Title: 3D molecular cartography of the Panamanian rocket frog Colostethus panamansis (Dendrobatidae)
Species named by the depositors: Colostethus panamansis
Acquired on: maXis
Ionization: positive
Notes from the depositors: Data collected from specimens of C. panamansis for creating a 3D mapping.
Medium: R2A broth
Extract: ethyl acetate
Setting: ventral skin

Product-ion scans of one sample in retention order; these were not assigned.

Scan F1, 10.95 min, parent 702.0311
95.0872: 12
128.0513: 6
129.0566: 6
146.0265: 15
172.0407: 9
190.0354: 24
191.0388: 9
193.0312: 6
247.0870: 11
291.0083: 7
307.0188: 10
320.9974: 13
324.0587: 10
325.0688: 100
326.0695: 11
327.0677: 19
332.9825: 8
333.9901: 22
369.0327: 8
377.1936: 9
378.9816: 10
379.0427: 6
407.2469: 7
563.5027: 30
564.5195: 6
565.4741: 8
604.0004: 6
669.2291: 6

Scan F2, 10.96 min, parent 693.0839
128.0528: 9
146.0290: 15
147.1414: 8
148.9632: 9
152.9397: 7
172.0362: 15
181.0808: 7
190.0350: 8
196.9058: 8
209.0756: 8
221.0697: 7
243.0912: 7
246.0055: 9
263.1280: 7
325.0688: 67
326.0731: 8
327.0573: 7
343.2392: 8
347.0521: 29
348.0482: 11
367.2430: 14
368.2438: 9
369.0284: 100
369.2017: 8
370.0344: 22
371.0205: 15
532.2346: 7
549.4885: 28

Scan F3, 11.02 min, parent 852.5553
125.0899: 5
153.0669: 4
166.0860: 4
188.0946: 6
220.0414: 13
252.0865: 4
281.1067: 4
286.0757: 8
300.0648: 5
300.8452: 4
304.0811: 8
311.2475: 6
316.1795: 4
325.0641: 19
326.0678: 7
355.0631: 4
369.0338: 5
426.1482: 4
437.1837: 5
438.1870: 6
532.3111: 5
549.4846: 100
550.4875: 41
552.4997: 4
605.2198: 4
651.3699: 4
654.1222: 4
768.5151: 5

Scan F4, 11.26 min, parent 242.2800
103.0528: 11
107.0883: 28
112.0279: 12
126.0810: 12
130.0644: 100
137.0265: 12
144.0467: 12
154.0643: 23
156.0662: 28
157.0717: 35
158.0888: 17
159.0582: 10
160.0940: 13
163.1433: 11
167.0536: 10
169.0883: 20
171.0912: 34
179.0766: 12
182.0886: 10
197.1020: 12
198.0741: 50
199.0845: 39
199.1571: 15
200.0884: 17
215.1407: 14
225.1152: 15
231.0091: 11
240.1399: 13

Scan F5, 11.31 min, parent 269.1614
95.0863: 7
97.1163: 6
105.9706: 5
123.0468: 5
123.1147: 6
126.0944: 9
129.1180: 5
130.0615: 9
135.1158: 9
136.0742: 5
140.1488: 5
155.0543: 7
157.0758: 12
158.0922: 5
162.0195: 4
167.0935: 6
168.1028: 6
171.0895: 5
172.1093: 5
178.1110: 4
198.0766: 4
210.1329: 5
222.0340: 5
222.1203: 5
225.1393: 6
225.1612: 12
226.1626: 5
269.1646: 100

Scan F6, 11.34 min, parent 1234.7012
348.1501: 28
435.1907: 24
552.3660: 19
566.2859: 74
567.2770: 23
651.4302: 90
652.4385: 28
665.3593: 15
669.4442: 53
767.4276: 18
798.4666: 22
816.4780: 88
817.4891: 33
885.5065: 32
886.5192: 27
895.4411: 17
896.4493: 16
903.5053: 31
904.5190: 21
998.5876: 100
999.5856: 47
1000.5875: 24
1016.5968: 55
1017.5886: 33
1103.6266: 45
1104.6388: 28
1216.7102: 15
1234.7151: 29

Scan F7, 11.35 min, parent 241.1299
95.0814: 15
97.1047: 17
107.0603: 18
112.0758: 17
129.0994: 16
130.0645: 100
131.0662: 31
136.0288: 16
137.0344: 15
144.0473: 25
144.0804: 18
145.0501: 16
154.0635: 19
155.0627: 15
157.0765: 47
158.1567: 14
168.9512: 14
171.0891: 33
172.0870: 19
173.0845: 14
182.0916: 19
185.0695: 30
187.0520: 14
195.0645: 13
198.0782: 48
201.0900: 14
226.1002: 14
239.1326: 14

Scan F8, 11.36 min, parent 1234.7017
348.1626: 29
417.1851: 17
435.1895: 34
552.3601: 18
566.2809: 88
567.2874: 24
570.3748: 17
651.4320: 78
652.4360: 43
665.3525: 19
669.4414: 55
670.4478: 22
766.4004: 19
816.4749: 100
817.4880: 32
885.4899: 31
886.4995: 22
895.4466: 18
903.5110: 36
904.5116: 28
998.5795: 69
999.5846: 49
1000.5951: 20
1016.6011: 33
1017.6010: 27
1103.6215: 56
1104.6256: 31
1216.7109: 17

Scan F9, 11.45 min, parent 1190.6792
312.2518: 15
441.3057: 23
461.2024: 11
524.3353: 15
542.3407: 17
543.3451: 13
550.2863: 24
550.3264: 12
551.2875: 10
575.5115: 9
623.3983: 100
624.4052: 26
625.4022: 17
641.4105: 55
642.4154: 13
643.4031: 11
772.4504: 64
773.4479: 20
841.4787: 29
842.4689: 17
859.4841: 11
860.4725: 18
954.5692: 38
955.5593: 15
973.5693: 10
1041.5983: 13
1059.5981: 25
1061.6172: 10

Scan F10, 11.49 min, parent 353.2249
100.0752: 8
143.0421: 7
147.0906: 29
148.0867: 7
157.0754: 9
158.0736: 8
159.0891: 43
173.1060: 21
175.0183: 8
175.0855: 100
176.0933: 8
185.1073: 9
189.1051: 12
191.0836: 9
202.1097: 11
217.0984: 9
219.0752: 8
239.1402: 9
247.1409: 10
273.1240: 12
291.1348: 13
306.1302: 9
309.1443: 22
333.2628: 8
335.1226: 21
338.1164: 8
351.1808: 10
353.2289: 59

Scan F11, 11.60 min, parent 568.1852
136.9020: 11
150.8765: 12
193.9065: 11
224.0384: 88
225.0417: 12
233.0345: 16
281.2983: 15
282.2773: 51
283.2790: 16
295.9178: 14
309.3272: 10
310.3094: 59
311.3133: 32
327.3351: 11
338.9283: 14
339.9211: 61
340.9258: 30
341.9236: 100
343.9254: 13
418.1746: 30
419.1683: 13
420.1721: 36
447.1516: 13
448.1528: 11
449.1583: 25
450.1586: 11
566.1899: 87
568.1905: 90

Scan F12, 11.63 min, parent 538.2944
120.0413: 11
163.0757: 5
178.0311: 44
179.0362: 7
180.0256: 5
224.0361: 88
225.0406: 6
226.0355: 8
256.2622: 48
281.2919: 13
282.2774: 100
283.2599: 25
283.2801: 26
284.2925: 22
299.3012: 17
311.2911: 24
416.2994: 14
461.2704: 4
474.2820: 4
502.2832: 39
503.2826: 21
504.2832: 6
520.2999: 10
522.2949: 5
535.3079: 5
538.3014: 46

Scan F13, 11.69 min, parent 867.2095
103.0709: 14
133.0841: 7
188.0900: 9
195.1445: 9
220.0343: 12
224.0316: 15
239.2390: 14
251.2462: 9
286.0649: 9
304.0829: 13
323.1214: 8
325.0680: 12
329.0583: 9
365.2761: 9
367.2517: 9
378.1638: 10
554.0105: 76
555.0109: 24
561.4907: 10
563.5024: 100
564.5049: 58
565.5078: 19
588.1595: 9
590.1542: 8
591.5057: 9
865.3611: 9
865.3970: 10
867.2194: 12

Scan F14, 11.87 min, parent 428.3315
96.0819: 36
97.0655: 58
107.0863: 37
109.0984: 36
120.9928: 45
123.1130: 32
156.0680: 33
165.1253: 33
166.0308: 35
183.1794: 36
185.1177: 33
191.1787: 64
208.0960: 36
211.2045: 36
218.0956: 40
221.0386: 35
228.0868: 35
267.2313: 33
268.2585: 33
286.0124: 44
295.0460: 33
301.2880: 92
307.1248: 54
319.2986: 100
320.3004: 51
351.0571: 33
375.2894: 44
390.1773: 34

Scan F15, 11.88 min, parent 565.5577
224.0404: 8
268.0074: 5
281.2923: 11
282.2799: 89
283.2809: 19
284.2972: 6
299.3040: 20
300.3179: 4
309.3338: 11
310.3124: 100
311.3120: 19
312.3197: 8
327.3365: 20
339.9120: 9
477.2127: 4

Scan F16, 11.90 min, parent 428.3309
95.0863: 40
97.1002: 39
109.1005: 53
121.0976: 52
124.9813: 39
137.1301: 54
140.9672: 37
146.0464: 38
159.0740: 37
161.1301: 70
165.0205: 47
167.1076: 38
169.0991: 44
178.0763: 41
183.1077: 35
186.0752: 35
191.0259: 39
196.1021: 45
199.0772: 43
200.1915: 35
217.1903: 64
222.2029: 40
319.3014: 100
320.3054: 35
323.1732: 48
323.2089: 37
336.3301: 49
426.4183: 48

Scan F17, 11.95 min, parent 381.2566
103.0502: 5
126.0927: 6
133.0822: 7
139.0884: 5
178.0867: 8
178.1308: 6
181.0057: 6
182.1158: 4
195.1210: 5
204.0762: 5
206.1144: 4
211.1375: 7
224.1088: 5
225.1531: 6
234.1104: 10
239.1306: 5
239.1683: 4
267.1111: 4
268.1160: 5
279.1717: 10
291.1676: 28
292.6962: 4
293.1327: 4
336.2275: 30
337.2441: 8
352.2253: 5
379.2745: 5
381.2615: 100

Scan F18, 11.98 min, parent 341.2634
96.9927: 7
107.1135: 12
111.0537: 7
121.0972: 8
146.0262: 13
149.0296: 8
166.1331: 8
172.0418: 8
174.0465: 6
175.1186: 6
175.1507: 7
178.0307: 17
181.0988: 7
181.1163: 7
183.0818: 6
189.1656: 6
190.0742: 8
193.0481: 8
196.0987: 6
225.1480: 9
239.1385: 10
240.2359: 7
245.1161: 9
265.1870: 11
294.1697: 11
295.1628: 8
303.2791: 6
341.2646: 100

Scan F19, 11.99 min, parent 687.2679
186.0213: 4
285.0094: 6
307.0152: 6
309.0147: 4
329.0018: 100
329.0603: 16
330.0032: 13
330.0623: 4
330.9997: 11
381.2608: 21
382.2636: 11
549.4838: 10

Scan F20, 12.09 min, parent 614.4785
133.0834: 42
134.0913: 8
144.0456: 15
147.1079: 8
177.1074: 18
181.0877: 8
203.0222: 12
219.9841: 19
224.0388: 10
232.9896: 14
239.1414: 8
249.0462: 7
261.0133: 17
290.1541: 7
299.0699: 10
307.0196: 100
308.0293: 13
310.0243: 10
327.1984: 11
329.0062: 9
335.2136: 8
340.2415: 8
371.2230: 11
415.2608: 26
416.2664: 10
517.2632: 9
517.2931: 11
612.4245: 8

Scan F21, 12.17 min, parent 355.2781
95.0902: 7
111.0446: 17
119.0844: 8
121.0255: 8
123.0767: 6
138.0997: 6
163.1483: 5
167.0780: 5
181.1133: 6
182.0500: 5
193.1161: 9
194.1086: 7
195.1018: 5
196.1313: 5
201.1134: 7
209.0643: 7
221.0177: 5
222.1251: 5
224.0875: 8
224.1257: 5
244.0795: 5
267.2292: 6
293.1754: 5
308.1371: 9
310.2146: 5
311.1554: 5
353.3143: 5
355.2830: 100

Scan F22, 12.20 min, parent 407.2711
95.0687: 5
97.0668: 9
101.0095: 9
107.0881: 11
111.1155: 8
121.0421: 6
128.0156: 5
139.0751: 6
149.1310: 5
153.0040: 7
156.0189: 10
160.0905: 5
167.0734: 11
171.0141: 43
180.0718: 7
199.1838: 5
209.1449: 5
221.1322: 5
232.0789: 5
237.1460: 19
281.1400: 7
290.0464: 6
324.0795: 6
347.1624: 7
362.1677: 11
363.1488: 6
405.2711: 8
407.2739: 100

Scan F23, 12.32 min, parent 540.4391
111.1168: 6
123.0451: 5
133.0860: 12
134.0897: 5
149.0669: 4
166.9875: 6
177.1054: 9
179.1063: 4
197.1243: 4
220.0180: 5
224.0305: 7
257.2285: 9
267.9987: 5
280.1736: 5
281.0892: 6
282.2776: 100
283.2828: 33
299.3024: 21
300.3079: 6
309.1027: 8
327.2030: 14
438.2035: 4
461.2742: 5
485.3002: 6
486.3214: 5
498.1084: 4
502.2780: 7
521.4006: 5

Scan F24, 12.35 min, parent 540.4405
133.0867: 11
134.0852: 6
195.0404: 4
219.0729: 4
240.1680: 5
250.0690: 4
282.2799: 100
283.1800: 6
283.2811: 44
284.2871: 9
287.1087: 5
299.3041: 21
327.2037: 8
365.1949: 6
461.2721: 8
485.2974: 5
486.3132: 9
538.2955: 6
538.5682: 4

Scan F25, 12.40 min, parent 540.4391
97.0667: 5
133.0868: 11
155.0712: 6
155.1000: 5
165.0153: 5
178.0294: 7
211.0428: 5
219.0958: 6
234.0807: 8
239.1660: 5
241.2150: 6
258.2228: 6
281.2948: 15
282.2782: 100
283.2816: 39
285.2914: 5
296.1525: 5
299.3178: 9
300.3137: 11
311.3124: 8
327.2003: 9
328.1916: 5
445.4076: 5
461.2656: 6
461.2961: 7
462.2834: 8
485.3230: 7
537.6238: 7

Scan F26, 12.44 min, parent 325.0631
100.0217: 5
107.0460: 5
118.0355: 4
120.0487: 4
127.0498: 5
138.0051: 4
144.0446: 5
145.0558: 5
146.0242: 19
155.1394: 5
163.0856: 5
172.0437: 30
174.0468: 5
180.0440: 7
183.1205: 5
190.0322: 100
191.0338: 15
192.0493: 10
206.0322: 5
206.0554: 6
215.1322: 4
225.0165: 4
226.0188: 5
265.1107: 4
323.1401: 4

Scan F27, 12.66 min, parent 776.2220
167.0560: 13
223.0623: 35
224.0599: 8
225.0454: 21
239.0993: 8
267.9964: 7
281.0547: 13
285.0052: 23
286.0082: 9
286.9958: 8
297.0826: 18
299.0608: 78
300.0556: 8
301.0621: 11
303.0198: 19
355.0683: 100
356.0695: 47
357.0628: 26
359.0281: 45
360.0299: 9
361.0328: 15
371.0995: 34
372.1027: 14
373.0995: 12
415.0317: 11
429.0883: 23
431.0865: 12
445.1169: 19

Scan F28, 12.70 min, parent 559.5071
107.0498: 53
109.1022: 70
153.0863: 56
159.1225: 46
169.1192: 53
191.0743: 53
201.0827: 44
224.0381: 65
227.0508: 47
234.0779: 53
252.1031: 43
290.0721: 42
290.9707: 47
298.0083: 45
299.0609: 49
301.0582: 89
320.8703: 47
333.1049: 47
334.1148: 47
365.1407: 44
415.2072: 43
494.9924: 42
499.2537: 80
511.2404: 44
517.2487: 80
518.2774: 100
557.4165: 51
557.5272: 43

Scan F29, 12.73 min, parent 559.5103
123.0383: 5
123.0782: 3
136.0720: 4
153.1143: 4
173.0800: 6
198.1864: 3
205.0951: 3
225.1872: 4
232.0323: 3
270.9803: 6
274.1428: 4
284.1457: 3
291.0490: 3
294.0712: 4
299.1269: 4
303.0588: 3
312.1352: 4
330.1094: 6
346.1738: 4
355.0549: 3
356.0647: 4
357.0687: 4
369.0877: 4
412.2977: 3
517.2504: 5
535.2835: 4
557.4573: 4
559.5168: 100

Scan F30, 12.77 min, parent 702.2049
167.0557: 13
223.0645: 43
224.0637: 18
225.0398: 21
225.0682: 6
226.0421: 7
266.9949: 11
281.0513: 10
282.0700: 6
285.0078: 17
286.0075: 13
297.0809: 8
299.0604: 62
300.0552: 17
301.0538: 6
303.0171: 17
304.0273: 6
341.0117: 16
355.0681: 100
356.0670: 30
357.0721: 15
359.0288: 45
360.0331: 7
371.1046: 28
373.0881: 9
415.0335: 8
429.0911: 20
431.0879: 14

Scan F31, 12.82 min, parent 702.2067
149.0439: 6
167.0531: 22
223.0614: 53
224.0654: 14
225.0446: 24
239.0942: 7
266.9973: 9
268.9776: 6
281.0491: 13
285.0077: 35
287.0045: 6
297.0809: 9
299.0621: 78
300.0613: 14
301.0602: 10
303.0202: 10
341.0140: 9
355.0699: 100
356.0693: 38
357.0687: 21
359.0275: 52
360.0239: 12
361.0167: 10
371.0996: 26
373.0757: 12
429.0905: 25
430.0913: 11
431.0822: 9

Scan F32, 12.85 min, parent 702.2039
149.0444: 6
167.0558: 18
223.0636: 46
224.0632: 10
225.0432: 29
227.0407: 6
266.9956: 6
281.0514: 15
285.0093: 35
286.0120: 7
297.0803: 10
299.0609: 59
300.0626: 14
301.0585: 11
303.0201: 10
341.0193: 19
355.0694: 100
356.0701: 34
357.0661: 20
359.0285: 51
360.0261: 15
361.0258: 10
371.1029: 30
372.0978: 10
373.0857: 11
429.0890: 24
430.0871: 9
445.1234: 5

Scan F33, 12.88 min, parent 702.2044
167.0553: 15
223.0633: 43
224.0615: 8
225.0426: 26
266.9992: 8
268.9801: 5
281.0504: 10
285.0094: 33
286.0101: 10
297.0841: 9
299.0614: 63
300.0609: 17
301.0577: 11
303.0197: 9
341.0186: 12
355.0697: 100
356.0697: 30
357.0672: 19
359.0286: 51
360.0284: 14
361.0276: 10
371.1013: 25
372.1031: 6
373.0827: 13
429.0886: 25
430.0837: 9
431.0878: 6
445.1166: 7

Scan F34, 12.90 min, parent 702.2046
167.0554: 13
223.0623: 49
224.0639: 8
225.0429: 24
239.0936: 6
267.0005: 5
268.9760: 6
281.0521: 11
285.0099: 34
286.0095: 10
297.0813: 11
299.0610: 66
300.0610: 15
301.0590: 11
303.0197: 8
341.0164: 12
355.0685: 100
356.0717: 32
357.0665: 16
359.0289: 53
360.0301: 15
361.0264: 9
371.1018: 22
372.1013: 7
373.0855: 8
429.0890: 16
430.0896: 7
445.1184: 6

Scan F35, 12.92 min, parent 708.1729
223.0615: 54
224.0642: 38
225.0567: 22
285.0127: 24
299.0630: 42
300.0552: 35
343.0124: 16
355.0682: 59
356.0729: 54
357.0688: 100
358.0789: 42
359.0321: 40
359.0675: 33
360.0280: 25
361.0282: 50
362.0235: 23
371.1034: 29
372.0981: 47
373.1012: 72
374.0989: 22
375.1007: 16
430.0941: 18
431.0869: 26
432.0890: 38
433.0815: 16
447.1188: 29
449.1149: 25
708.1730: 93

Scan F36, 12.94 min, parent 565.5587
97.0603: 7
125.0987: 7
163.0362: 7
173.0938: 17
228.0197: 6
237.1099: 6
261.0980: 6
277.1033: 7
281.1118: 7
281.2863: 13
282.2801: 100
283.1664: 6
283.2843: 16
299.3159: 17
309.2986: 6
309.3340: 15
310.3091: 82
311.3155: 11
327.3310: 11
332.0634: 8
339.9246: 6
432.2568: 8
521.1876: 6
549.1940: 7
563.3270: 8
563.4418: 6
563.5204: 6
565.5670: 7

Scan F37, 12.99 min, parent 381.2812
112.0758: 9
127.0798: 9
132.0247: 11
143.0900: 10
178.0846: 9
179.0676: 15
180.0998: 21
205.0949: 14
207.1130: 9
227.1804: 13
234.1137: 59
235.1127: 14
236.1270: 34
263.1424: 19
265.1703: 9
267.1169: 10
279.1674: 38
283.2733: 10
291.1674: 100
292.1800: 13
295.1976: 19
309.2401: 13
319.1949: 10
322.2192: 11
323.1209: 11
325.1649: 10
336.2313: 82
337.2270: 28

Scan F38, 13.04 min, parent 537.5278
281.2954: 24
282.2784: 100
283.2822: 24
299.3090: 14
461.2768: 4

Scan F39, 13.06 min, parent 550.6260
120.9066: 7
132.1023: 5
155.1183: 5
167.0512: 5
172.0946: 6
174.0145: 7
179.1102: 4
191.0681: 5
223.0644: 6
224.0325: 4
231.0094: 6
239.1343: 6
254.1855: 4
269.1141: 5
279.9383: 7
282.2919: 4
282.9356: 4
285.0102: 5
287.1860: 6
287.9344: 4
297.2707: 4
299.0615: 8
367.2212: 6
412.1490: 5
436.1985: 5
453.1248: 5
507.1868: 6
550.6290: 100

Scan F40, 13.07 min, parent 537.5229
281.2956: 12
282.2776: 100
283.2817: 28
299.3080: 12
300.3090: 4
461.2759: 6

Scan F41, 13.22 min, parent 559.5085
123.0420: 6
126.0561: 6
133.1047: 8
149.1263: 5
150.0793: 6
156.1367: 5
179.1081: 5
195.1673: 5
199.1445: 7
199.9964: 6
205.0801: 7
227.0424: 4
233.0774: 6
239.1728: 5
249.1124: 6
280.2938: 4
284.1535: 5
321.1053: 5
322.1001: 5
383.1449: 6
417.2726: 7
469.0286: 5
517.2697: 6
519.3067: 5
522.2943: 5
556.4397: 5
557.4313: 9
559.5159: 100

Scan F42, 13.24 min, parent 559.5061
95.0891: 47
111.0786: 59
123.0410: 46
136.0573: 43
169.0539: 46
173.0764: 88
177.0709: 43
181.0803: 41
189.1177: 48
195.1133: 43
202.1088: 38
215.1781: 39
225.0514: 89
235.0622: 43
235.1381: 46
249.0102: 43
258.9631: 62
285.1698: 56
286.1529: 43
287.1021: 41
315.1581: 54
331.0921: 38
378.1116: 53
379.0516: 39
389.2941: 40
403.1299: 38
441.0486: 46
557.4281: 100

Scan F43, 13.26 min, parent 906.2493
149.0455: 12
167.0571: 32
169.0505: 7
221.0825: 12
225.0435: 35
239.0950: 66
240.0923: 16
281.0488: 11
282.0505: 6
285.0176: 11
295.1000: 11
299.0602: 61
300.0623: 18
341.0155: 12
342.0176: 6
343.0127: 6
355.0694: 100
356.0690: 35
357.0679: 12
359.0293: 71
360.0301: 12
361.0260: 12
415.0345: 13
416.0374: 9
429.0878: 85
430.0838: 22
431.0950: 9
432.0879: 7

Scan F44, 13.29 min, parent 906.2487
149.0424: 8
167.0546: 30
221.0832: 11
225.0430: 21
239.0951: 70
240.0965: 16
241.0869: 6
281.0497: 12
285.0083: 9
295.0992: 6
299.0622: 58
300.0624: 15
301.0602: 8
341.0175: 8
344.9769: 7
355.0689: 100
356.0689: 35
357.0713: 12
359.0276: 40
360.0298: 17
361.0265: 12
373.0789: 8
415.0379: 17
429.0885: 62
430.0916: 26
431.0862: 15
447.1044: 6
489.0587: 9

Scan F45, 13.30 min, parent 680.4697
126.0552: 5
183.0891: 5
197.0892: 4
268.0229: 6
272.9819: 4
311.1355: 7
336.9206: 5
350.9494: 4
383.1310: 6
399.1699: 5
439.2056: 33
442.2192: 5
495.2673: 100
496.2707: 29
497.2721: 5
501.2316: 5
513.2746: 6
551.3235: 91
552.3257: 26
591.2708: 5
607.3933: 73
608.4059: 34
609.3978: 12
641.2748: 5
663.4579: 35
664.4639: 13
665.4766: 11
680.4669: 7

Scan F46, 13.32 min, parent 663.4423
109.1040: 6
117.0905: 6
136.0583: 11
159.1264: 6
163.0709: 5
176.0642: 6
183.1385: 7
209.0864: 6
225.0289: 6
263.1447: 5
309.0842: 6
383.1416: 9
439.2042: 39
440.2020: 8
448.2948: 5
458.3931: 6
482.3224: 8
495.2670: 100
496.2753: 7
497.2702: 6
519.1901: 5
551.3368: 44
552.3278: 27
553.3412: 9
607.3806: 17
608.4039: 14
647.5679: 6
661.4514: 7

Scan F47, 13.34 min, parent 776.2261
167.0542: 17
223.0621: 25
224.0609: 11
225.0462: 15
267.0016: 5
281.0488: 11
285.0103: 29
286.0083: 9
287.0043: 6
297.0797: 13
299.0606: 53
300.0644: 12
303.0170: 7
341.0136: 7
342.0131: 5
355.0702: 100
356.0704: 25
357.0676: 16
359.0316: 40
360.0293: 12
361.0260: 6
371.1012: 24
372.0991: 14
373.0901: 13
429.0890: 23
430.0887: 10
445.1266: 7
503.1025: 6

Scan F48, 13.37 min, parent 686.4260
95.0882: 5
109.0310: 3
133.0987: 3
167.0562: 3
181.0796: 4
193.1169: 3
195.0923: 3
217.1369: 4
229.1181: 3
239.0874: 5
253.1651: 3
267.0799: 3
268.9687: 3
269.0023: 3
281.0530: 3
287.1058: 3
298.0732: 3
324.1168: 3
341.1536: 3
355.0791: 3
357.0656: 4
381.2950: 4
475.2847: 3
493.6703: 3
498.2760: 3
639.0901: 3
641.2908: 3
686.4335: 100

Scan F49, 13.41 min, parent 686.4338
136.0589: 3
153.1327: 5
195.1464: 3
217.1072: 4
234.1787: 3
246.1732: 4
247.1324: 3
257.0558: 4
264.1390: 3
277.2535: 3
279.1565: 3
282.2777: 3
297.0953: 4
355.0745: 3
358.1500: 3
359.0324: 5
414.2771: 3
419.0213: 4
486.1436: 3
497.2764: 6
500.2836: 5
504.0370: 4
553.3367: 4
555.3312: 3
567.2288: 3
609.3889: 5
628.3826: 3
686.4401: 100

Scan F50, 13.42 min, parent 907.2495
149.0445: 13
167.0543: 35
221.0873: 15
225.0432: 36
239.0946: 61
240.0968: 11
241.0908: 8
281.0501: 13
285.0101: 15
295.1051: 7
299.0623: 55
300.0662: 9
301.0627: 8
341.0191: 15
344.9786: 6
355.0704: 100
356.0718: 28
357.0674: 24
359.0293: 54
360.0277: 16
361.0298: 13
373.0843: 9
415.0339: 20
418.9938: 8
429.0887: 78
430.0887: 27
431.0851: 25
432.0865: 7

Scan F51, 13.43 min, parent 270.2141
95.0875: 8
98.0570: 17
111.0381: 7
122.0994: 14
124.1168: 7
126.0909: 17
133.0670: 7
133.0998: 6
140.1055: 14
151.0017: 7
166.1288: 7
167.0686: 15
167.1142: 26
167.1795: 10
168.1020: 54
168.1293: 8
169.0874: 15
177.1151: 8
179.1173: 33
198.1119: 7
207.1470: 32
212.1217: 8
224.1280: 15
225.1621: 100
226.1447: 37
227.1457: 13
241.1398: 7
255.1601: 8
